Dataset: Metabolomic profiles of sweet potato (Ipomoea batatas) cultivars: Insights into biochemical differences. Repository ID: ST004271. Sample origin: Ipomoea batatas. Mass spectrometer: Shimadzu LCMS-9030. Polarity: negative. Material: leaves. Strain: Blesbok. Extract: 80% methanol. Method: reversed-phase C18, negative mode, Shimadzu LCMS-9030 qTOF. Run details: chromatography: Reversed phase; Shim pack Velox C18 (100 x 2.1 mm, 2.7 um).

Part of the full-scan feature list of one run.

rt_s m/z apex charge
376 724.4550 1.5e3 -
376 808.4454 1.4e3 -
376 676.5572 1.1e3 -
376 725.5717 1.0e3 -
376 711.5186 1.7e3 -
376 675.6488 1.3e3 2
376 714.4800 1.0e3 -
376 983.5617 9.3e2 -
376 721.6439 3.6e3 -
376 743.3473 1.9e3 -
376 721.2517 1.3e3 -
376 724.6501 1.3e3 -
376 675.2832 9.4e2 3
377 712.4667 1.6e3 -
377 721.2298 1.6e3 -
377 726.3742 1.4e3 -
377 788.3528 1.0e3 -
377 675.5303 3.3e3 1
377 781.3245 1.6e3 -
377 789.1742 1.5e3 -
378 704.2315 1.2e3 1
378 753.2201 1.0e3 1
378 676.4792 1.2e3 -
378 712.5121 1.0e3 -
378 295.2282 2.9e3 -
378 791.1768 1.1e3 -
378 721.7440 2.1e3 -
378 713.4641 1.8e3 -
379 703.2281 2.1e3 -
379 713.4879 1.9e3 -
379 675.2270 9.1e2 -
379 558.3015 2.5e3 -
379 651.3614 1.2e3 -
379 809.4639 1.5e3 -
379 807.4742 3.2e3 -
379 780.3287 1.9e3 -
380 724.1055 1.3e3 -
380 677.1671 1.1e3 -
380 807.4532 1.7e3 -
380 858.3459 1.3e3 -
380 725.1295 9.4e2 -
381 676.5156 2.4e3 -
381 711.5189 1.7e3 -
381 724.9878 1.6e3 -
381 675.2809 1.4e3 -
381 724.0019 1.2e3 -
381 724.2675 3.5e3 -
381 807.4915 2.4e3 -
381 758.3473 1.4e3 -
381 675.2504 2.0e3 -
381 723.1612 3.4e3 -
381 676.5289 3.0e3 1
381 397.0464 1.6e3 -
381 841.3263 1.6e3 -
381 711.4820 2.7e3 -
381 724.7007 1.2e3 -
381 792.3073 1.0e3 -
382 721.8616 2.7e3 -
382 779.2849 1.6e3 -
382 676.3045 9.2e2 -
382 721.6462 3.2e3 -
382 676.4962 1.4e3 -
382 675.5453 2.5e3 -
382 724.5463 1.0e3 -
382 791.3024 2.4e3 -
382 809.4328 9.3e2 -
383 806.3233 2.5e3 -
383 721.2849 2.1e3 -
383 675.4917 2.0e3 -
383 811.3231 1.4e3 -
383 397.0570 1.1e3 -
383 780.2875 9.6e2 -
383 857.3421 3.2e3 -
383 724.2322 1.8e3 -
383 721.1888 1.2e3 -
383 676.5493 1.1e3 -
383 564.2572 9.7e2 -
383 796.3042 2.2e3 -
384 721.7436 1.8e3 -
384 397.0415 1.4e3 -
384 713.4690 1.2e3 -
384 675.6215 1.0e3 -
384 808.4684 3.0e3 -
384 676.5411 1.3e3 -
384 676.2295 1.1e3 -
384 723.7699 9.5e2 -
384 712.4838 1.4e3 -
384 721.8769 1.8e3 -
384 808.4845 1.4e3 -
384 724.0723 1.1e3 -
384 717.2419 9.5e2 -
385 793.4513 1.4e3 -
385 808.4498 1.3e3 -
385 725.2051 1.3e3 -
385 563.2543 2.6e3 -
385 723.5403 2.1e3 -
385 577.2565 1.9e3 -
385 675.2825 1.0e3 -
386 722.1082 2.2e3 -
386 676.5173 1.3e3 -
386 723.1415 1.9e3 -
386 675.5139 1.7e3 -
386 805.1692 1.0e3 -
386 591.2593 1.7e3 -
386 722.2496 1.5e3 -
386 721.9535 1.3e3 3
386 391.2598 1.0e3 -
387 627.2134 9.2e2 -
387 337.1429 2.2e3 1
387 301.1661 1.6e3 -
387 721.7331 1.4e3 -
387 643.2437 1.1e3 -
387 722.2199 1.0e3 -
387 722.6436 1.6e3 -
387 711.4856 1.4e3 -
387 596.2803 1.1e3 -
387 722.3216 1.1e3 -
388 721.6442 1.5e3 -
388 723.2568 1.2e3 -
388 723.5075 1.1e3 -
388 722.2841 9.3e2 3
388 559.5612 1.9e3 -
388 724.2136 1.1e3 -
388 783.2309 3.7e3 1
388 685.2898 1.2e3 1
388 562.5332 1.2e3 -
388 560.6702 9.2e2 -
389 561.0697 3.4e3 -
389 560.7816 2.7e3 -
389 560.6941 1.9e3 -
389 722.5493 9.9e2 -
389 552.4074 9.1e2 -
389 560.6419 3.1e3 3
389 561.1721 1.8e3 2
389 556.7315 9.6e2 -
389 560.5572 3.4e3 -
389 562.5835 1.3e3 3
389 555.8706 1.2e3 -
389 549.5371 1.1e3 -
389 698.3713 9.9e2 -
389 552.3787 9.4e2 -
390 550.4263 1.9e3 -
390 253.0931 1.6e3 -
390 563.0140 1.3e3 -
390 561.2042 1.2e3 2
390 562.9840 1.0e3 -
390 551.0260 9.2e2 2
390 603.3400 2.7e3 1
390 561.8955 2.7e3 -
390 559.7601 2.4e3 -
390 551.4346 1.8e3 -
390 596.2309 1.5e3 -
390 647.2615 1.2e3 -
390 560.8099 3.3e3 1
390 779.4667 2.1e3 1
390 561.5826 1.5e3 -
390 559.7458 1.4e3 -
390 612.2294 1.1e3 -
390 555.5345 1.0e3 -
390 561.1061 2.8e3 1
390 561.4294 2.8e3 2
390 277.1537 2.6e3 -
390 551.4065 2.0e3 -
390 562.0693 1.8e3 -
390 497.2533 1.6e3 -
390 562.9523 1.5e3 -
390 549.9546 9.0e2 -
391 559.7247 2.9e3 3
391 561.9762 2.2e3 -
391 561.2578 2.1e3 -
391 562.0076 1.8e3 -
391 683.2218 9.1e2 -
391 553.2885 3.3e3 1
391 562.0374 2.2e3 -
391 561.7810 1.3e3 2
391 721.4911 1.2e3 -
391 643.2679 1.1e3 -
391 563.4858 1.1e3 -
391 562.1425 1.1e3 -
391 549.5592 1.1e3 -
391 563.1063 1.1e3 -
391 551.3858 9.4e2 -
391 550.4094 1.8e3 2
391 556.8070 1.6e3 -
392 560.7538 2.8e3 1
392 561.1408 2.3e3 -
392 561.4049 2.2e3 -
392 577.3072 2.1e3 -
392 561.2278 1.9e3 -
392 561.5507 1.7e3 -
392 563.0750 9.6e2 -
392 550.5176 9.5e2 3
392 559.7820 3.7e3 -
392 406.2604 2.9e3 1
392 561.4835 2.7e3 -
392 560.6687 1.9e3 -
392 562.5442 1.8e3 2
392 561.8745 1.5e3 -
392 550.3948 1.4e3 -
392 561.6303 9.5e2 -
